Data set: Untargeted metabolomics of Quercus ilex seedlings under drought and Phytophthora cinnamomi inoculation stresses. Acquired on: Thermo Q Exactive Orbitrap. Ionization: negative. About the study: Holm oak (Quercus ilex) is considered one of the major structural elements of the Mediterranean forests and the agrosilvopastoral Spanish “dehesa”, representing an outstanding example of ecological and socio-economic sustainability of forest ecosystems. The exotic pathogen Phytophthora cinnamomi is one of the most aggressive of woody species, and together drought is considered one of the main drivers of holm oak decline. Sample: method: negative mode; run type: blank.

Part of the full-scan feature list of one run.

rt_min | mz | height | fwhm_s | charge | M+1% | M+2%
3.16 | 78.9589 | 4.2e6 | 1 | - | - | -
3.17 | 113.9886 | 7.7e6 | 3 | - | - | -
3.18 | 78.9589 | 4.3e6 | 2 | - | - | -
3.19 | 96.9694 | 6.3e7 | 4 | - | - | -
3.24 | 78.9589 | 4.2e6 | 1 | - | - | -
3.26 | 112.9854 | 3.7e8 | 5 | - | - | -
3.26 | 78.9589 | 4.2e6 | 4 | - | - | -
3.31 | 113.9886 | 8.1e6 | 3 | - | - | -
3.32 | 78.9589 | 4.5e6 | 2 | - | - | -
3.32 | 96.9694 | 5.6e7 | 4 | - | - | -
3.32 | 91.0035 | 8.5e6 | 10 | - | - | -
3.33 | 112.9854 | 3.9e8 | 7 | - | - | -
3.33 | 78.9589 | 4.4e6 | 6 | - | - | -
3.35 | 164.9567 | 1.0e7 | 17 | - | - | -
3.40 | 112.9853 | 4.0e8 | 2 | 1 | 2 | -
3.40 | 96.9694 | 5.5e7 | 9 | - | - | -
3.42 | 112.9890 | 4.7e6 | 5 | - | - | -
3.42 | 112.9893 | 4.6e6 | 4 | - | - | -
3.42 | 112.9899 | 3.7e6 | 2 | - | - | -
3.45 | 112.9853 | 4.1e8 | 3 | - | - | -
3.45 | 91.0035 | 8.6e6 | 5 | - | - | -
3.50 | 112.9853 | 4.1e8 | 4 | 1 | 2 | -
3.51 | 78.9589 | 4.1e6 | 5 | - | - | -
3.53 | 78.9589 | 3.7e6 | 2 | - | - | -
3.55 | 112.9854 | 3.9e8 | 1 | - | - | -
3.55 | 96.9694 | 5.1e7 | 3 | - | - | -
3.55 | 91.0035 | 8.4e6 | 11 | - | - | -
3.56 | 78.9589 | 3.9e6 | 1 | - | - | -
3.56 | 164.9567 | 1.1e7 | 11 | - | - | -
3.57 | 96.9694 | 5.4e7 | 4 | - | - | -
3.60 | 112.9854 | 3.8e8 | 5 | - | - | -
3.63 | 113.9886 | 8.3e6 | 5 | - | - | -
3.64 | 96.9694 | 5.2e7 | 4 | - | - | -
3.72 | 112.9854 | 3.6e8 | 3 | 1 | 2 | -
3.72 | 91.0035 | 8.6e6 | 9 | - | - | -
3.73 | 112.9854 | 3.8e8 | 5 | 1 | 2 | -
3.73 | 96.9694 | 5.4e7 | 2 | - | - | -
3.73 | 164.9567 | 1.1e7 | 8 | - | - | -
3.73 | 78.9589 | 4.1e6 | 3 | - | - | -
3.75 | 78.9589 | 4.1e6 | 4 | - | - | -
3.80 | 96.9694 | 5.4e7 | 3 | - | - | -
3.83 | 78.9589 | 3.8e6 | 4 | - | - | -
3.85 | 112.9854 | 3.6e8 | 2 | - | - | -
3.85 | 96.9694 | 4.7e7 | 2 | - | - | -
3.85 | 91.0035 | 7.9e6 | 9 | - | - | -
3.87 | 112.9854 | 3.6e8 | 2 | - | - | -
3.89 | 78.9589 | 3.7e6 | 2 | - | - | -
3.91 | 78.9589 | 3.9e6 | 2 | - | - | -
3.91 | 112.9854 | 3.8e8 | 3 | 1 | 2 | -
3.92 | 96.9694 | 4.9e7 | 3 | - | - | -
3.95 | 112.9854 | 4.0e8 | 3 | - | - | -
3.99 | 164.9567 | 1.1e7 | 19 | - | - | -
3.99 | 78.9589 | 4.0e6 | 6 | - | - | -
4.02 | 96.9694 | 4.8e7 | 6 | - | - | -
4.03 | 113.9886 | 8.2e6 | 2 | - | - | -
4.07 | 96.9694 | 4.6e7 | 5 | - | - | -
4.07 | 78.9589 | 3.6e6 | 3 | - | - | -
4.07 | 112.9854 | 3.9e8 | 5 | - | - | -
4.07 | 91.0035 | 8.4e6 | 12 | - | - | -
4.12 | 78.9589 | 3.5e6 | 2 | - | - | -
4.12 | 112.9854 | 4.0e8 | 3 | 1 | 2 | -
4.13 | 96.9694 | 4.6e7 | 3 | - | - | -
4.16 | 78.9589 | 3.5e6 | 2 | - | - | -
4.16 | 112.9854 | 3.7e8 | 2 | - | - | -
4.17 | 164.9567 | 1.1e7 | 7 | - | - | -
4.18 | 78.9589 | 3.5e6 | 4 | - | - | -
4.19 | 112.9854 | 3.9e8 | 2 | 1 | 2 | -
4.19 | 96.9694 | 4.6e7 | 5 | - | - | -
4.22 | 112.9853 | 3.9e8 | 1 | - | - | -
4.26 | 112.9854 | 3.9e8 | 6 | 1 | 2 | -
4.26 | 96.9694 | 4.7e7 | 6 | - | - | -
4.31 | 91.0035 | 8.5e6 | 6 | - | - | -
4.31 | 113.9886 | 8.5e6 | 4 | - | - | -
4.32 | 78.9589 | 3.6e6 | 2 | - | - | -
4.33 | 96.9694 | 4.5e7 | 3 | - | - | -
4.34 | 91.0036 | 7.2e6 | 1 | - | - | -
4.37 | 112.9854 | 3.8e8 | 2 | - | - | -
4.39 | 78.9589 | 3.6e6 | 4 | - | - | -
4.43 | 112.9854 | 3.8e8 | 4 | - | - | -
4.43 | 96.9694 | 4.5e7 | 6 | - | - | -
4.43 | 91.0035 | 7.9e6 | 12 | - | - | -
4.48 | 96.9694 | 4.4e7 | 4 | - | - | -
4.57 | 112.9854 | 4.0e8 | 2 | 1 | 2 | -
4.58 | 96.9694 | 4.5e7 | 5 | - | - | -
4.58 | 78.9589 | 3.6e6 | 2 | - | - | -
4.61 | 116.9282 | 1.2e7 | 72 | - | - | -
4.61 | 164.9567 | 1.2e7 | 13 | - | - | -
4.66 | 96.9694 | 4.2e7 | 1 | - | - | -
4.66 | 116.9282 | 1.2e7 | 3 | - | - | -
4.66 | 164.9567 | 1.1e7 | 3 | - | - | -
4.69 | 112.9853 | 4.1e8 | 4 | 1 | 2 | -
4.70 | 96.9694 | 4.5e7 | 6 | - | - | -
4.70 | 164.9567 | 1.2e7 | 6 | - | - | -
4.70 | 78.9589 | 3.6e6 | 7 | - | - | -
4.72 | 91.0035 | 8.5e6 | 15 | - | - | -
4.73 | 78.9589 | 3.5e6 | 2 | - | - | -
4.76 | 78.9589 | 3.4e6 | 3 | - | - | -
4.76 | 96.9695 | 4.0e7 | 2 | - | - | -
4.79 | 113.9886 | 8.3e6 | 3 | 1 | 1 | -
4.80 | 78.9589 | 3.2e6 | 3 | - | - | -
4.82 | 112.9854 | 3.8e8 | 7 | - | - | -
4.82 | 164.9567 | 1.1e7 | 4 | - | - | -
4.84 | 164.9567 | 1.1e7 | 2 | - | - | -
4.85 | 78.9589 | 3.2e6 | 2 | - | - | -
4.88 | 112.9854 | 3.9e8 | 3 | 1 | 2 | -
4.88 | 164.9567 | 1.1e7 | 2 | - | - | -
4.88 | 78.9589 | 3.4e6 | 6 | - | - | -
4.94 | 96.9695 | 4.0e7 | 1 | - | - | -
4.95 | 112.9854 | 4.0e8 | 2 | 1 | 2 | -
4.96 | 164.9567 | 1.1e7 | 20 | - | - | -
4.98 | 112.9854 | 4.0e8 | 4 | - | - | -
4.98 | 96.9694 | 4.2e7 | 3 | - | - | -
4.98 | 78.9589 | 3.3e6 | 4 | - | - | -
5.00 | 113.9886 | 8.7e6 | 2 | - | - | -
5.00 | 91.0035 | 7.8e6 | 6 | - | - | -
5.01 | 91.0036 | 6.0e6 | 2 | - | - | -
5.02 | 113.9886 | 8.9e6 | 2 | - | - | -
5.06 | 91.0035 | 7.8e6 | 2 | - | - | -
5.09 | 112.9854 | 3.8e8 | 1 | - | - | -
5.11 | 112.9854 | 4.1e8 | 4 | 1 | 2 | -
5.11 | 78.9589 | 3.2e6 | 2 | - | - | -
5.12 | 78.9589 | 3.3e6 | 6 | - | - | -
5.16 | 78.9589 | 3.2e6 | 2 | - | - | -
5.16 | 96.9694 | 4.0e7 | 4 | - | - | -
5.17 | 100.9334 | 3.3e6 | 4 | - | - | -
5.19 | 112.9854 | 3.8e8 | 1 | 1 | 2 | -
5.19 | 78.9589 | 3.2e6 | 6 | - | - | -
5.20 | 96.9694 | 4.1e7 | 2 | - | - | -
5.23 | 96.9694 | 3.9e7 | 2 | - | - | -
5.24 | 164.9567 | 1.1e7 | 2 | - | - | -
5.25 | 186.1132 | 4.9e6 | 3 | 1 | 10 | -
5.27 | 112.9853 | 4.0e8 | 5 | 1 | 2 | -
5.27 | 96.9694 | 4.0e7 | 4 | - | - | -
5.29 | 100.9334 | 3.4e6 | 4 | - | - | -
5.29 | 78.9589 | 3.2e6 | 2 | - | - | -
5.34 | 91.0035 | 7.5e6 | 8 | - | - | -
5.34 | 164.9566 | 1.1e7 | 1 | - | - | -
5.35 | 96.9694 | 3.9e7 | 4 | - | - | -
5.37 | 112.9853 | 4.0e8 | 3 | - | - | -
5.42 | 78.9589 | 3.2e6 | 3 | - | - | -
5.43 | 116.9282 | 1.4e7 | 13 | - | - | -
5.43 | 100.9334 | 3.9e6 | 7 | - | - | -
5.45 | 91.0035 | 7.1e6 | 3 | - | - | -
5.45 | 112.9853 | 4.2e8 | 4 | - | - | -
5.45 | 96.9694 | 4.1e7 | 4 | - | - | -
5.47 | 100.9334 | 4.0e6 | 2 | - | - | -
5.49 | 91.0035 | 7.6e6 | 3 | - | - | -
5.50 | 112.9853 | 3.9e8 | 3 | - | - | -
5.51 | 100.9334 | 4.0e6 | 1 | - | - | -
5.52 | 116.9282 | 1.3e7 | 4 | - | - | -
5.52 | 164.9567 | 1.2e7 | 13 | - | - | -
5.56 | 96.9694 | 3.9e7 | 4 | 1 | 0 | -
5.56 | 78.9589 | 3.2e6 | 4 | - | - | -
5.56 | 112.9853 | 4.2e8 | 4 | 1 | 2 | -
5.59 | 164.9566 | 1.2e7 | 2 | - | - | -
5.59 | 113.9885 | 8.7e6 | 2 | - | - | -
5.61 | 164.9566 | 1.2e7 | 2 | - | - | -
5.61 | 113.9885 | 9.1e6 | 3 | - | - | -
5.64 | 91.0036 | 6.4e6 | 2 | - | - | -
5.69 | 112.9853 | 4.0e8 | 4 | - | - | -
5.69 | 116.9282 | 1.4e7 | 6 | - | - | -
5.69 | 164.9567 | 1.2e7 | 4 | - | - | -
5.70 | 96.9694 | 3.8e7 | 7 | - | - | -
5.72 | 100.9334 | 4.5e6 | 13 | - | - | -
5.73 | 96.9694 | 4.0e7 | 4 | - | - | -
5.73 | 116.9282 | 1.4e7 | 9 | - | - | -
5.73 | 164.9567 | 1.2e7 | 6 | - | - | -
5.73 | 113.9885 | 9.7e6 | 5 | - | - | -
5.76 | 112.9853 | 4.2e8 | 3 | - | - | -
5.78 | 96.9694 | 3.8e7 | 4 | - | - | -
5.83 | 112.9853 | 4.1e8 | 3 | - | - | -
5.87 | 112.9854 | 4.1e8 | 2 | - | - | -
5.87 | 96.9695 | 3.4e7 | 2 | - | - | -
5.90 | 112.9853 | 3.9e8 | 2 | - | - | -
5.91 | 116.9282 | 1.4e7 | 5 | - | - | -
5.95 | 112.9854 | 4.2e8 | 3 | - | - | -
5.95 | 91.0035 | 7.2e6 | 7 | - | - | -
5.96 | 96.9694 | 3.8e7 | 5 | - | - | -
5.97 | 174.9557 | 8.5e6 | 111 | - | - | -
6.01 | 164.9566 | 1.2e7 | 2 | - | - | -
6.01 | 113.9886 | 9.3e6 | 10 | - | - | -
6.04 | 112.9853 | 4.1e8 | 3 | 1 | 2 | -
6.09 | 116.9282 | 1.5e7 | 15 | - | - | -
6.10 | 215.0095 | 4.5e6 | 107 | 1 | 12 | -
6.13 | 96.9694 | 3.7e7 | 5 | - | - | -
6.16 | 112.9853 | 3.9e8 | 3 | 1 | 2 | -
6.19 | 96.9694 | 3.5e7 | 2 | - | - | -
6.22 | 112.9854 | 4.1e8 | 4 | 1 | 2 | -
6.22 | 96.9694 | 3.5e7 | 6 | - | - | -
6.22 | 91.0035 | 7.3e6 | 18 | - | - | -
6.26 | 112.9854 | 4.0e8 | 1 | - | - | -
6.27 | 100.9334 | 6.1e6 | 34 | - | - | -
6.29 | 112.9854 | 4.0e8 | 1 | - | - | -
6.30 | 96.9694 | 3.4e7 | 3 | - | - | -
6.33 | 112.9854 | 4.2e8 | 2 | - | - | -
6.36 | 112.9854 | 4.0e8 | 1 | 1 | 2 | -
6.36 | 96.9694 | 3.6e7 | 13 | - | - | -
6.39 | 112.9854 | 3.9e8 | 2 | - | - | -
6.41 | 91.0035 | 7.3e6 | 14 | - | - | -
6.42 | 100.9334 | 6.3e6 | 5 | - | - | -
